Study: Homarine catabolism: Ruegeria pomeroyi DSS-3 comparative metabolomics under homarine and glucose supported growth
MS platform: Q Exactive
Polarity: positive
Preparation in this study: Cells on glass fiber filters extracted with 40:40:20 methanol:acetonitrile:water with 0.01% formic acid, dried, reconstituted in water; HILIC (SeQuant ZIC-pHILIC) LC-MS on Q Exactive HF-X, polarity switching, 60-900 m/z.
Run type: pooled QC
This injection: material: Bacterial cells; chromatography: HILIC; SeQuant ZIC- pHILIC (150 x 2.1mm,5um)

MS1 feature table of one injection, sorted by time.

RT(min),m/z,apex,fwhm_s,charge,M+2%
15.72,84.0643,1.0e5,78,-,-
15.72,105.0427,5.6e4,25,-,-
15.73,140.9590,3.0e4,99,-,-
15.73,96.0561,2.6e4,19,-,-
15.73,316.9538,1.6e4,45,-,-
15.75,112.0621,4.4e4,17,-,-
15.75,86.0970,1.4e4,53,-,-
15.76,379.8994,1.7e4,88,-,-
15.78,125.0380,7.6e4,100,-,-
15.78,108.0574,1.4e4,59,-,-
15.80,94.0456,5.1e4,215,-,-
15.80,124.0871,3.6e4,141,-,-
15.80,198.1279,1.5e4,7,-,-
15.81,277.0977,1.7e4,83,-,-
15.83,141.0004,7.2e4,42,-,-
15.83,300.9766,3.0e4,177,-,-
15.85,250.0509,1.9e4,110,-,-
15.89,146.9256,1.7e4,49,-,-
15.91,100.0761,1.0e5,159,-,-
15.91,256.1656,1.6e4,54,-,-
15.92,106.0529,1.5e4,132,-,-
15.98,300.8852,1.8e4,64,-,-
15.99,278.9031,4.4e4,163,-,-
16.01,127.0728,2.7e4,172,-,-
16.03,164.9300,2.6e4,164,-,-
16.06,60.0564,2.4e4,70,-,-
16.06,294.9725,1.8e4,177,-,-
16.06,294.8770,1.4e4,38,-,-
16.07,198.9496,2.0e4,133,-,-
16.09,188.1282,1.5e4,59,-,-
16.12,168.9460,4.3e4,201,-,-
16.12,258.9164,1.6e4,130,-,-
16.14,252.0454,2.9e4,132,-,-
16.19,184.9200,1.8e4,116,-,-
16.22,125.0963,1.5e4,46,-,-
16.24,275.9279,1.9e4,144,-,-
16.24,140.0373,1.4e4,77,-,-
16.25,315.9202,2.6e4,142,-,-
16.27,97.0765,1.2e5,4,-,-
16.27,111.0920,1.0e5,4,-,-
16.27,103.0870,7.4e4,4,-,-
16.27,126.1028,6.0e4,5,-,-
16.27,109.0764,4.9e4,4,-,-
16.27,117.0662,4.6e4,4,-,-
16.27,127.0867,4.5e4,4,-,-
16.27,115.0870,4.3e4,4,-,-
16.27,131.0816,3.0e4,9,-,-
16.27,91.0548,3.0e4,340,-,-
16.27,145.0973,2.9e4,7,-,-
16.27,99.0921,2.6e4,6,-,-
16.27,128.0820,2.1e4,10,-,-
16.27,127.0504,1.9e4,48,-,-
16.27,150.1026,1.9e4,12,-,-
16.27,146.0929,1.9e4,11,-,-
16.27,133.0609,1.8e4,10,-,-
16.27,141.0659,1.6e4,19,-,-
16.27,139.0866,1.5e4,7,-,-
16.28,238.8886,1.7e4,94,-,-
16.28,153.9578,1.6e4,142,-,-
16.30,220.9254,3.0e4,178,-,-
16.30,240.9183,2.1e4,91,-,-
16.30,250.1778,1.9e4,105,-,-
16.30,250.8917,1.7e4,129,-,-
16.32,131.1180,1.9e4,63,-,-
16.33,160.9014,2.4e4,156,-,-
16.36,78.9563,5.2e4,249,-,-
16.40,143.1544,1.4e4,15,-,-
16.41,147.0996,1.1e5,126,-,-
16.43,234.9177,3.1e4,162,-,-
16.43,298.9089,2.4e4,80,-,-
16.46,164.1262,3.3e4,101,-,-
16.46,201.1023,1.5e4,27,-,-
16.46,187.9448,1.4e4,48,-,-
16.49,218.8956,3.1e4,173,-,-
16.49,150.1125,1.4e4,89,-,-
16.49,174.1125,1.4e4,77,-,-
16.52,166.1356,3.8e4,93,-,-
16.54,216.0954,1.5e4,54,-,-
16.54,119.0835,1.4e4,186,-,-
16.56,82.0144,2.5e4,57,-,-
16.56,278.9949,2.4e4,176,-,-
16.57,166.1391,1.4e4,50,-,-
16.59,274.8937,1.6e4,44,-,-
16.64,142.9481,4.1e4,133,-,-
16.64,857.2680,2.1e4,15,-,-
16.67,228.2322,1.8e4,142,-,-
16.69,259.9504,1.4e4,88,-,-
16.70,149.1122,1.9e4,87,-,-
16.72,217.9502,2.0e4,32,-,-
16.77,268.8934,3.2e4,159,-,-
16.88,654.2250,1.6e4,15,-,-
16.91,193.1588,1.9e4,223,-,-
16.91,338.8844,1.5e4,154,-,-
16.94,122.5473,2.8e4,7,-,-
16.98,112.1124,4.5e4,70,-,-
17.01,218.1498,5.8e4,26,-,-
17.04,166.0499,1.5e4,81,-,-
17.09,108.0579,1.4e4,36,-,-
17.12,220.9198,1.4e4,118,-,-
17.17,260.9124,1.5e4,102,-,-
17.17,351.9372,1.4e4,7,-,-
17.28,141.0004,8.7e4,69,-,-
17.38,133.0972,5.4e4,35,-,-
17.41,120.0558,1.8e4,24,-,-
17.41,144.1383,1.7e4,206,-,-
17.41,153.0771,1.4e4,126,-,-
17.42,87.0923,1.2e5,4,-,-
17.42,91.0507,6.0e4,19,-,-
17.42,156.9907,5.8e4,6,-,-
17.42,154.9902,4.9e4,4,-,-
17.42,76.0764,4.7e4,29,-,-
17.42,103.0870,4.6e4,9,-,-
17.42,112.0621,4.1e4,16,-,-
17.42,179.0353,3.3e4,5,-,-
17.42,117.1025,2.3e4,5,-,-
17.42,126.1028,2.1e4,11,-,-
17.42,129.1024,1.6e4,27,-,-
17.42,131.0817,1.5e4,14,-,-
17.42,155.1179,1.5e4,106,-,-
17.44,147.0917,3.6e4,31,-,-
17.44,107.0608,1.7e4,16,-,-
17.44,334.0897,1.4e4,55,-,-
17.46,116.0709,4.9e4,51,-,-
17.46,188.9416,1.5e4,181,-,-
17.46,360.1803,1.4e4,35,-,-
17.47,86.0970,1.5e4,90,-,-
17.50,299.9426,2.8e4,154,-,-
17.52,125.0380,9.2e4,134,-,-
17.52,226.9364,2.2e4,124,-,-
17.52,219.9295,1.5e4,152,-,-
17.54,105.0451,1.8e4,107,-,-
17.54,151.0967,1.4e4,31,-,-
17.60,162.0087,2.3e4,149,-,-
17.60,236.8977,1.4e4,116,-,-
17.62,140.1070,1.4e4,22,-,-
17.63,119.0835,1.7e4,24,-,-
17.63,123.1171,1.4e4,76,-,-
17.66,397.9149,1.4e4,23,-,-
17.70,124.0759,1.6e4,65,-,-
17.74,156.0768,5.1e4,215,-,-
17.74,154.0863,1.4e4,201,-,-
17.78,352.2593,2.6e4,175,-,-
17.90,478.8651,1.6e4,149,-,-
17.92,270.1481,1.4e4,64,-,-
17.98,286.2487,2.8e4,294,-,-
18.00,80.0501,1.1e5,66,-,-
18.00,100.0761,9.9e4,31,-,-
18.00,176.1394,5.8e4,306,-,-
18.00,260.9124,1.5e4,27,-,-
18.03,137.0822,1.6e4,56,-,-
18.03,277.0979,1.5e4,46,-,-
18.05,105.1107,2.4e4,30,-,-
18.06,111.0687,6.3e4,174,-,-
18.06,117.1138,3.2e4,159,-,-
18.06,158.0772,1.9e4,129,-,-
18.08,272.1426,4.9e4,183,-,-
18.09,216.0953,1.8e4,36,-,-
18.14,141.0004,8.7e4,99,-,-
18.16,143.0484,2.8e4,179,-,-
18.22,396.9160,5.2e4,185,-,-
18.22,122.9700,1.9e4,14,-,-
18.29,110.0716,5.1e4,222,-,-
18.30,401.8866,2.0e4,38,-,-
18.37,139.0754,1.4e4,23,-,-
18.38,155.1066,1.6e4,14,-,-
18.41,150.1026,1.5e4,111,-,-
18.48,124.0413,8.1e4,37,-,-
18.50,400.8874,6.9e4,276,-,-
18.50,147.0916,3.7e4,298,-,-
18.50,382.8768,1.8e4,37,-,-
18.50,402.8834,1.8e4,91,-,-
18.50,119.0834,1.5e4,23,-,-
18.53,75.0560,1.2e5,18,-,-
18.53,216.0950,1.8e4,26,-,-
18.53,151.0967,1.4e4,66,-,-
18.59,61.0485,1.1e5,178,-,-
18.62,422.8690,1.8e4,42,-,-
18.62,216.0952,1.6e4,41,-,-
18.70,149.0597,1.7e4,18,-,-
18.70,479.8615,1.4e4,54,-,-
18.77,399.8908,2.3e4,34,-,-
18.77,234.1852,1.5e4,86,-,-
18.80,95.0496,5.5e4,216,-,-
18.80,416.8613,1.6e4,109,-,-
18.82,522.8719,1.5e4,15,-,-
18.82,188.1281,1.4e4,110,-,-
18.83,322.9100,3.9e4,210,-,-
18.83,100.0874,1.8e4,19,-,-
18.85,392.9600,1.5e4,50,-,-
18.86,395.9193,1.4e4,14,-,-
18.88,100.0761,9.5e4,43,-,-
18.90,457.8787,2.1e4,107,-,-
18.91,474.8934,2.9e4,152,-,-
18.91,175.0536,1.5e4,129,-,-
18.98,122.0715,4.9e4,178,-,-
18.99,75.0560,1.2e5,17,-,-
18.99,362.9280,1.4e4,103,-,-
18.99,226.1590,1.4e4,93,-,-
19.02,269.1251,3.6e4,48,-,-
19.04,183.0780,1.6e4,21,-,-
